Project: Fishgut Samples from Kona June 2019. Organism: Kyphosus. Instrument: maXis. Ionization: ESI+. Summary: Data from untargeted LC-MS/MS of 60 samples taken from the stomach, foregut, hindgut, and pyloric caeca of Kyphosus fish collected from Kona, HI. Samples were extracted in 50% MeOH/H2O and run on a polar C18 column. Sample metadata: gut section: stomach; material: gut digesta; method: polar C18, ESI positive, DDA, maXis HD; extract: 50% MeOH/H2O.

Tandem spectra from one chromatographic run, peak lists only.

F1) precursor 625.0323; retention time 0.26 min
masses: [331.9547,351.9617,393.9717,413.9793,415.9726,455.9887,475.9945,477.9897,540.0063,541.0093,558.0179,622.0292,623.0319]
heights: [1,1,3,2,2,3,3,5,12,2,4,100,19]

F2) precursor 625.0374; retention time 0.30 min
masses: [331.9542,351.9611,393.9721,413.9781,415.9727,455.9875,475.9943,477.9897,540.0067,541.0076,558.0169,622.0293,623.0327]
heights: [1,1,2,1,2,2,2,4,11,2,4,100,18]

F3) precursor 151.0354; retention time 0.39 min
masses: [82.0141,86.9932,88.9910,96.9886,100.0248,105.0037,107.0007,110.0092,111.0112,112.0057,123.0143,128.0195,129.0214,146.0306]
heights: [27,100,15,19,25,68,16,53,14,9,24,71,16,16]

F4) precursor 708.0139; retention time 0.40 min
masses: [214.9179,232.9287,250.9387,344.8746,364.9215,380.8975,442.8763,458.8559,460.8901,474.8343,476.8617,602.0214,705.9809,708.0119]
heights: [61,58,87,34,28,54,24,53,42,30,39,71,100,30]

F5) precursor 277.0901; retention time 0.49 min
masses: [84.0455,102.0529,115.0354,118.0857,134.0449,144.1030,145.1095,148.0604,154.0542,160.0979,162.1137,185.0392,241.0804,277.0902]
heights: [11,3,4,5,2,5,2,4,7,7,10,2,3,100]

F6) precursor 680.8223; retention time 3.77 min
masses: [136.0766,165.0544,175.0719,182.0819,183.1491,184.1524,203.0674,211.1440,239.1134,295.1676,322.1526,392.2199,393.2213,533.7466]
heights: [39,29,30,55,100,16,20,49,16,18,15,54,19,12]

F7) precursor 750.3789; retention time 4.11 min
masses: [157.0983,167.0835,184.0740,185.0926,258.1581,266.1505,281.1526,284.1617,285.1698,286.1540,465.2340,466.2386,569.3119,750.3828]
heights: [7,21,7,28,13,32,14,36,7,11,100,27,7,7]

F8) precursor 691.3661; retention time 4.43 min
masses: [86.0971,120.0794,184.0746,185.0915,207.1134,208.1158,213.0883,214.0889,235.1085,247.1297,344.1819,345.1836,348.1944,457.2645]
heights: [4,4,10,12,24,7,37,4,27,9,100,16,4,8]

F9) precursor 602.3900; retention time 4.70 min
masses: [86.0972,183.1509,184.0749,184.1528,199.1798,211.1442,212.1506,227.1755,279.1701,293.1315,324.2280,325.2302,333.0641,437.3154]
heights: [15,57,15,8,22,100,12,21,8,7,31,8,22,11]

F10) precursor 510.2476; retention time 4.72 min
masses: [111.0451,137.0602,203.1789,213.1656,231.1742,249.1847,250.1912,277.1801,278.1832,295.1916,320.2251,351.2188,352.2204,369.2256]
heights: [11,65,11,6,19,17,5,100,19,6,5,32,11,10]

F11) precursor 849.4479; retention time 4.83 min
masses: [184.0758,272.1780,286.1402,300.1724,301.1750,357.2167,358.2164,385.2084,413.2585,550.2870,571.2875,585.3046,684.3714,849.4498]
heights: [45,100,55,66,18,22,15,51,22,22,14,16,25,44]

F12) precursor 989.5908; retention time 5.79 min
masses: [100.1121,184.0736,196.1321,210.1494,317.1870,318.1888,354.2784,430.2701,431.2746,543.3553,544.3571,670.4528,671.4552,672.4585]
heights: [21,9,5,14,100,22,8,82,28,29,10,50,22,6]

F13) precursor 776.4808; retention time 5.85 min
masses: [148.1131,180.1008,184.0739,196.1339,197.1373,210.1528,225.1223,759.4518,760.4564,776.4821]
heights: [3,2,17,100,11,2,2,13,7,9]

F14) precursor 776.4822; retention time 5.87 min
masses: [148.1124,184.0734,196.1337,197.1364,225.1244,759.4550,760.4597,776.4788]
heights: [3,22,100,13,3,9,6,7]

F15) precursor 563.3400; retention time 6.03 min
masses: [86.0975,184.0745,561.3788,563.3403]
heights: [9,50,4,100]

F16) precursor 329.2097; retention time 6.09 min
masses: [98.9852,329.2096]
heights: [16,100]

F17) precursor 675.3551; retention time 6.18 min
masses: [184.0738,185.0789,329.2098,365.1095,398.2428,399.2446,513.3001,514.3098,515.3103,673.3327,673.4695,675.3553]
heights: [45,4,3,3,9,3,13,4,3,3,2,100]

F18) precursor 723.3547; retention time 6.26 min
masses: [86.0998,184.0745,399.2131,401.2340,437.1949,438.1975,561.2971,562.3079,723.3549]
heights: [4,25,4,3,24,7,12,3,100]

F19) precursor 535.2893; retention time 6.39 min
masses: [104.1076,184.0678,533.2812,535.2889]
heights: [4,3,5,100]

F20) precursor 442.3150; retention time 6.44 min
masses: [121.1006,144.1010,162.1124,184.0737,236.1499,383.2176,385.2341,428.3359,442.3144]
heights: [1,4,1,1,62,2,2,5,100]

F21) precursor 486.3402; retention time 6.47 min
masses: [184.0743,261.1363,361.2734,486.3401]
heights: [5,2,2,100]

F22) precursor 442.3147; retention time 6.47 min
masses: [87.0458,107.0843,133.1027,162.1129,236.1499,237.1529,323.1989,324.2018,325.2137,367.2240,383.2198,385.2351,428.3371,442.3149]
heights: [2,2,2,2,100,2,7,2,2,4,3,8,12,56]

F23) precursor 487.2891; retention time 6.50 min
masses: [109.1041,487.2873]
heights: [8,100]

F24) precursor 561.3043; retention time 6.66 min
masses: [129.0560,146.9795,184.0743,297.1883,361.2751,421.1981,561.3035]
heights: [3,4,3,3,7,4,100]

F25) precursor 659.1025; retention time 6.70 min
masses: [184.0738,222.0197,380.1061,424.0965,425.0971,426.0933,427.0950,553.0826,579.1378,623.1254,624.1291,625.1233,626.1260,659.1010]
heights: [8,9,4,33,9,13,2,3,4,100,31,44,9,36]

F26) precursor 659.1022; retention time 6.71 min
masses: [184.0738,222.0199,380.1057,424.0961,425.1004,426.0954,553.0814,579.1360,623.1255,624.1291,625.1235,626.1260,627.1236,659.1017]
heights: [8,12,5,40,9,13,4,5,100,29,38,7,3,32]

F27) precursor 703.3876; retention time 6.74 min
masses: [86.0968,184.0742,325.2196,343.2226,347.0937,385.2316,386.2348,541.3365,542.3386,700.4217,701.3486,703.3876]
heights: [1,17,4,3,2,5,1,8,2,1,1,100]

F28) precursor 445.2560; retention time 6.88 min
masses: [121.1021,323.1978,325.2149,326.2163,383.2190,384.2247,385.2346,386.2405,387.2437,443.2455]
heights: [4,26,23,6,54,13,100,25,6,8]

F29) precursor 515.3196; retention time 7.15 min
masses: [184.0728,185.0447,203.0540,259.0788,266.1491,459.2498,515.3194]
heights: [1,1,2,1,1,1,100]

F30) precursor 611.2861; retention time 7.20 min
masses: [184.0737,421.2416,465.2301,466.2319,494.2682,537.2484,538.2578,539.2599,552.2681,565.2825,566.2836,567.2971,568.3005,611.2858]
heights: [10,3,6,4,5,5,24,9,3,7,3,29,12,100]

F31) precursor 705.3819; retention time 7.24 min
masses: [183.0623,184.0737,273.0959,313.2769,365.1375,393.2757,467.2310,643.3818,644.3840,645.3864,661.3939,662.3983,703.3754,705.3814]
heights: [16,61,31,7,8,8,13,100,35,11,27,10,7,20]

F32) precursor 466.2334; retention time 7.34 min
masses: [95.0482,193.0466,260.1982,367.2244,368.2284,370.2358,371.2386,378.2204,379.2193,380.2176,430.2547,431.2564,432.2687,466.2334]
heights: [1,1,1,7,1,8,2,5,1,2,6,2,1,100]

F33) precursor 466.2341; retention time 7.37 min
masses: [109.0657,135.1165,145.1016,147.1163,187.1495,285.2216,307.2042,325.2158,367.2252,368.2281,378.2153,427.2473,466.2335]
heights: [1,1,1,1,1,2,4,1,100,15,1,6,13]

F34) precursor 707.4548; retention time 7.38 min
masses: [104.1087,184.0739,185.0763,301.1441,305.1720,305.2083,307.2025,367.2253,368.2279,369.2333,427.2462,428.2479,429.2483,707.4555]
heights: [1,11,1,2,1,1,1,41,10,2,11,3,1,100]

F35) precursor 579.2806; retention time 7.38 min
masses: [115.0383,184.0723,212.9863,230.9942,249.0048,313.2740,341.0515,353.2669,354.2704,575.3734,576.3792,577.3031,577.3825,579.2822]
heights: [2,4,2,9,6,7,11,67,15,5,100,2,28,7]

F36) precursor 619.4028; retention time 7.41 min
masses: [184.0736,289.9434,331.9549,351.9598,393.9712,413.9776,415.9733,455.9881,475.9933,477.9899,540.0062,541.0107,558.0155,619.4032]
heights: [33,4,5,5,13,6,8,8,11,20,54,5,14,100]

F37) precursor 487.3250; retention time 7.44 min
masses: [83.0613,173.1324,287.1533,307.2040,308.2021,309.2219,313.2746,314.2777,367.2261,368.2269,369.2319,427.2481,428.2508,487.3233]
heights: [4,1,2,4,2,2,5,1,37,12,3,7,3,100]

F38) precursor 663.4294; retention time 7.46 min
masses: [184.0737,185.0761,261.1101,313.2745,367.2258,427.2473,439.3069,601.2625,602.2654,603.2639,661.3580,661.4034,663.4276]
heights: [25,2,1,2,7,1,5,9,3,1,2,1,100]

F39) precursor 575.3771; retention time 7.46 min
masses: [123.1189,149.0213,184.0734,239.2384,249.0045,313.2750,341.0484,353.2665,375.1967,575.3764]
heights: [1,1,1,1,1,2,1,12,1,100]

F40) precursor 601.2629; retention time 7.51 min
masses: [270.9861,288.9941,307.2036,313.2682,339.2941,340.2879,345.0226,427.2493,497.3086,599.3533,601.2620]
heights: [7,1,1,2,1,1,3,1,1,1,100]

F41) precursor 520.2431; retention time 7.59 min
masses: [104.1073,124.9990,184.0738,520.2428]
heights: [1,1,9,100]

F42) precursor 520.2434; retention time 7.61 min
masses: [104.1071,184.0741,358.3060,359.3198,432.2244,460.2191,520.2426]
heights: [2,9,3,1,2,1,100]

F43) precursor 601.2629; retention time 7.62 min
masses: [115.0408,184.0746,198.9675,270.9892,313.2816,424.2995,427.3095,497.3096,498.3168,499.3123,599.3412,601.2620]
heights: [2,6,3,7,2,2,2,9,3,2,22,100]

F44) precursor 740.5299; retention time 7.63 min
masses: [184.0729,313.2748,497.3068,601.2587,602.2598,722.5237,740.5295]
heights: [18,4,3,4,3,3,100]

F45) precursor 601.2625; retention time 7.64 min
masses: [115.0404,184.0739,239.2379,270.9913,313.2766,339.2917,424.3036,427.3069,428.3104,497.3062,498.3036,599.3417,601.2635]
heights: [4,9,4,6,4,4,4,11,4,4,3,17,100]

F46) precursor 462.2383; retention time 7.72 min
masses: [259.0605,260.0588,347.1970,371.1811,372.1894,462.2389]
heights: [5,3,2,13,3,100]

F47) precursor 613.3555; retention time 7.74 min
masses: [81.0702,95.0876,184.0725,243.0855,313.2766,314.2781,325.2134,347.1956,357.1156,475.3280,497.3083,498.3142,610.3568,613.3542]
heights: [3,3,6,3,11,5,3,6,9,3,32,10,3,100]

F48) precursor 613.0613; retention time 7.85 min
masses: [220.0049,341.3054,380.0680,381.0733,382.0685,422.0838,497.3057,533.0948,577.0851,578.0881,579.0816,580.0894,611.2863,613.0632]
heights: [11,8,56,13,16,4,5,10,100,20,34,9,4,13]

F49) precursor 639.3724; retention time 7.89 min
masses: [184.0737,239.2393,313.2738,383.1291,497.3092,639.3679]
heights: [29,4,18,5,14,100]

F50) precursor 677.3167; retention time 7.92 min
masses: [139.0356,181.1177,184.0737,213.0728,313.2711,314.2771,439.0884,451.3021,452.3012,453.3042]
heights: [4,5,56,12,15,12,6,100,25,12]

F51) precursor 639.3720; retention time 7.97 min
masses: [184.0453,184.0751,313.2740,314.2817,383.1259,497.3092,497.4218,498.3097,637.3536,637.4438,639.3702]
heights: [7,9,11,5,8,42,6,6,6,6,100]

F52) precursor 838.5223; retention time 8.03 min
masses: [86.0968,184.0740,185.0761,313.2742,838.5184]
heights: [1,100,6,1,19]

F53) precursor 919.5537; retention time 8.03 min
masses: [184.0756,207.0983,269.2247,291.2100,313.2737,351.2316,352.2276,369.2460,411.2510,412.2569,471.2697,472.2745,473.2768,917.4700]
heights: [21,6,8,12,10,69,20,6,49,23,100,26,6,6]

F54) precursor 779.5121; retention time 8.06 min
masses: [184.0742,347.1981,351.2268,411.2443,471.2691,721.4607,777.4527,779.5142]
heights: [14,4,8,4,6,5,5,100]

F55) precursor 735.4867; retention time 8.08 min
masses: [184.0726,477.3562,733.4252,735.4871]
heights: [16,5,5,100]

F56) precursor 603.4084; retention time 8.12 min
masses: [98.9854,125.0956,155.0107,184.0727,193.1557,195.0032,313.2752,341.3057,342.3116,411.3074,433.2950,434.2970,601.2627,603.4079]
heights: [1,1,2,1,1,5,1,16,2,1,1,1,2,100]

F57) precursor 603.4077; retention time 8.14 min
masses: [137.0611,155.0109,165.1245,195.0055,277.1789,313.2728,341.3047,342.3127,411.3160,433.2936,601.2584,601.3041,603.4063]
heights: [2,2,2,15,2,3,20,5,3,2,3,2,100]

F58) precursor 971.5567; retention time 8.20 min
masses: [184.0737,313.2738,643.2745,659.3641,971.5546]
heights: [5,6,4,4,100]

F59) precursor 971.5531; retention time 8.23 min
masses: [184.0721,313.2716,643.2852,644.2816,846.0586,971.5547]
heights: [6,7,6,5,4,100]

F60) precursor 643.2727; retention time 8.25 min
masses: [164.9217,184.0734,643.2734]
heights: [3,5,100]

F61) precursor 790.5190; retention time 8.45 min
masses: [86.0960,124.9974,184.0734,185.0773,313.2791,790.5248]
heights: [4,4,100,5,5,21]

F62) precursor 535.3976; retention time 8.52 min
masses: [282.2795,299.3024,535.3970]
heights: [18,4,100]

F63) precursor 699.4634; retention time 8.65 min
masses: [184.0724,313.2738,443.2261,444.2313,497.3105,697.4180,699.4657]
heights: [5,2,14,3,10,2,100]

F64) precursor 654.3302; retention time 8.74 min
masses: [337.0302,391.1640,393.0858,525.1829,526.1813,581.2457,582.2465,583.2483,599.2585,637.3062,638.3073]
heights: [13,13,19,33,13,100,48,14,9,92,27]

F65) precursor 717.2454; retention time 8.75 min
masses: [83.0612,184.0748,461.3286,659.2911,660.2892,661.2919,717.2423]
heights: [18,25,22,100,31,12,39]

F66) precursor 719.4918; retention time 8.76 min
masses: [80.9474,83.0611,184.0735,283.0187,461.3234,462.3362,477.3600,659.2864,660.2974,717.2475,719.4907]
heights: [7,5,10,16,8,4,4,59,27,19,100]

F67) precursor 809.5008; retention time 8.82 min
masses: [184.0720,313.2752,335.1822,497.3093,498.3141,553.2616,554.2676,647.4435,807.4864,809.5016]
heights: [2,1,1,5,1,6,2,1,1,100]

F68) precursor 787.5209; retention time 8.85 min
masses: [137.0600,184.0741,203.1794,231.1749,249.1867,277.1807,278.1825,313.2747,314.2779,351.2176,352.2227,589.4471,590.4501,591.4479]
heights: [13,4,5,7,14,100,15,45,8,25,6,71,26,5]

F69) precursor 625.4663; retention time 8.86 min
masses: [331.9549,351.9612,393.9718,413.9774,415.9723,455.9876,457.9829,475.9970,477.9896,540.0059,541.0092,558.0152,622.0291,623.0320]
heights: [2,1,3,2,2,3,1,3,5,12,2,4,100,25]

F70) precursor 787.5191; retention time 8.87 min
masses: [137.0592,184.0726,231.1759,249.1879,277.1806,278.1854,313.2735,314.2809,351.2179,352.2245,589.4480,590.4457,591.4535,607.4623]
heights: [14,15,6,12,100,19,64,14,37,7,71,27,11,10]

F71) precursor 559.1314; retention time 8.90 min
masses: [184.8915,346.7885,559.1326]
heights: [5,4,100]

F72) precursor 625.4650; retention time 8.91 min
masses: [289.9444,331.9530,351.9610,393.9704,413.9757,415.9756,455.9889,475.9926,477.9892,540.0061,541.0101,558.0167,622.0286,623.0316]
heights: [1,1,1,2,2,2,3,3,6,11,3,4,100,24]

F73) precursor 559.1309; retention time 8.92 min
masses: [184.8892,242.8451,559.1316]
heights: [8,4,100]

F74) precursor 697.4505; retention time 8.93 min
masses: [184.0743,185.0413,226.9559,439.3423,441.2097,442.2129,497.3070,697.4510]
heights: [2,2,3,2,14,4,8,100]

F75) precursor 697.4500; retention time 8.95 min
masses: [226.9482,243.0851,441.2101,442.2191,497.3075,695.4338,697.4498]
heights: [2,2,17,5,6,2,100]

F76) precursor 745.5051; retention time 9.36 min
masses: [200.9513,216.9224,226.9545,380.3194,487.2594,743.4913,743.6317,745.5094]
heights: [8,6,5,9,5,32,8,100]

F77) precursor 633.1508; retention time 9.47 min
masses: [158.9649,226.9514,285.0129,357.0685,631.4882,633.1515]
heights: [5,3,3,3,3,100]

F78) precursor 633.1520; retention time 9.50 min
masses: [80.9494,184.8887,224.0644,357.0705,631.4630,633.1503]
heights: [2,4,2,2,3,100]

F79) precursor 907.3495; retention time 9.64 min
masses: [226.9539,515.1993,907.3498]
heights: [1,1,100]

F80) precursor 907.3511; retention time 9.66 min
masses: [184.0801,184.8907,226.9537,905.6038,907.3500]
heights: [1,2,1,2,100]

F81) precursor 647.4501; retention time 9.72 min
masses: [184.8875,216.9247,242.8471,335.1844,336.1901,346.7909,391.2116,647.4518]
heights: [9,10,6,39,8,4,19,100]

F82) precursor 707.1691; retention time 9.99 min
masses: [80.9481,158.9650,200.9522,206.8957,216.9229,226.9511,299.0653,310.8398,336.9254,355.0724,357.0676,707.1693]
heights: [2,3,4,1,3,3,2,2,1,1,2,100]

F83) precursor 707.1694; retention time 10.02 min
masses: [80.9482,158.9658,184.8885,200.9528,206.8937,216.9224,218.9208,242.8548,357.0736,705.4016,707.1689]
heights: [3,2,3,4,2,5,3,2,3,3,100]

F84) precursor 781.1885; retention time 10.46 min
masses: [216.9240,218.9235,226.9527,355.0728,357.0706,359.0229,373.0985,781.1846]
heights: [20,5,7,4,3,3,3,100]

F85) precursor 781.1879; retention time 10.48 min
masses: [90.9774,158.9661,206.8897,208.8920,216.9227,218.9205,226.9520,343.2252,355.0735,356.0702,357.0730,358.0676,410.8578,781.1881]
heights: [3,4,2,2,12,5,7,3,5,4,2,2,3,100]

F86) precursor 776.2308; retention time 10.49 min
masses: [200.9562,216.9228,223.0629,226.9526,285.0126,297.0815,299.0612,341.0180,355.0696,356.0729,357.0682,359.0330,371.1034,429.0844]
heights: [22,68,27,21,23,15,43,31,100,41,18,32,29,22]

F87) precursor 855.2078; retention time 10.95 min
masses: [158.9645,200.9491,216.9242,218.9215,226.9513,344.8701,352.8958,355.0729,357.0742,359.0321,362.9283,420.8810,853.4611,855.2039]
heights: [6,3,16,7,22,3,3,4,5,3,4,5,4,100]

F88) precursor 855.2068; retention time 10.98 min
masses: [158.9633,216.9223,218.9195,226.9529,252.8752,352.8979,356.0729,357.0704,412.8465,447.9095,853.4948,855.2040]
heights: [5,19,13,31,5,7,7,7,4,4,7,100]

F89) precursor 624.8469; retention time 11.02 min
masses: [90.9764,158.9655,216.9238,218.9226,226.9520,393.9705,455.9866,475.9953,477.9927,540.0048,541.0062,558.0109,622.0280,623.0336]
heights: [2,4,7,2,12,2,2,2,4,12,3,2,100,18]

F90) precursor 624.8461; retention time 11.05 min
masses: [158.9644,216.9234,218.9224,226.9521,393.9741,413.9784,415.9702,455.9852,475.9954,477.9875,540.0074,558.0152,622.0291,623.0310]
heights: [4,9,2,10,3,2,3,2,3,2,13,4,100,16]

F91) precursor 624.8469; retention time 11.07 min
masses: [158.9654,216.9236,218.9196,226.9508,393.9749,413.9793,455.9887,475.9973,477.9898,540.0064,541.0088,558.0175,622.0290,623.0304]
heights: [5,8,3,13,3,2,3,2,5,11,3,3,100,18]
